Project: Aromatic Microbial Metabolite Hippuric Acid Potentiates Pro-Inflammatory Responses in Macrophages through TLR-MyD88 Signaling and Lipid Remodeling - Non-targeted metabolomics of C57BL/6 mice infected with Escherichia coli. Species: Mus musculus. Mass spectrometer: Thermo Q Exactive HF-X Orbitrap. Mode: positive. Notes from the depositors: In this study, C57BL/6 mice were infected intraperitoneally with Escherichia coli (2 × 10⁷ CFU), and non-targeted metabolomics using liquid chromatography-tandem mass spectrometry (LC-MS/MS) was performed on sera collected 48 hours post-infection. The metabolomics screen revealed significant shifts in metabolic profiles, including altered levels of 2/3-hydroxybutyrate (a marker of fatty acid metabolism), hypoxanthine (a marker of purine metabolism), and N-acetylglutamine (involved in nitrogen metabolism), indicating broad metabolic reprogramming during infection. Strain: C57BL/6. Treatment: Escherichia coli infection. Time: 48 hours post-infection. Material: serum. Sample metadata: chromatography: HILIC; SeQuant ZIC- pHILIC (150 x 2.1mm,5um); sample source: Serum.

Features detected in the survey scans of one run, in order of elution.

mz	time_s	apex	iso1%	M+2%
63.0911	522	4.4e6	-	-
233.1137	522	1.9e6	-	-
199.2006	522	1.3e6	-	-
248.1132	522	1.1e6	-	-
565.2358	522	5.2e5	-	-
444.1526	522	3.7e5	-	-
309.1296	524	1.4e6	-	-
186.1063	525	5.8e6	-	-
86.0603	525	2.5e6	-	-
144.0658	525	1.9e6	-	-
127.0328	525	1.2e6	-	-
57.5232	525	6.1e5	-	-
204.0871	526	1.7e6	-	-
270.1187	526	1.5e6	-	-
131.6369	527	3.4e6	-	-
87.0790	527	2.3e6	-	-
523.0484	527	7.9e5	-	-
135.0846	528	1.3e6	-	-
115.0698	528	1.1e6	-	-
215.0700	529	3.4e6	-	-
57.0448	529	1.3e6	-	-
361.1654	529	1.0e6	-	-
87.0791	530	3.4e6	-	-
203.0530	531	3.8e6	-	-
115.0505	531	3.0e6	-	-
264.1437	531	1.1e6	-	-
325.1543	531	1.1e6	-	-
94.0623	533	3.9e6	-	-
343.1648	533	3.5e6	-	-
72.0556	533	2.4e6	-	-
131.6354	533	2.4e6	-	-
234.0774	533	1.5e6	-	-
87.0555	533	1.3e6	-	-
132.5192	534	4.1e6	-	-
311.1242	534	2.9e6	-	-
122.0814	536	4.1e6	-	-
261.1448	536	3.5e6	-	-
83.0606	536	1.9e6	-	-
110.0273	537	3.9e6	-	-
189.1237	538	3.2e6	-	-
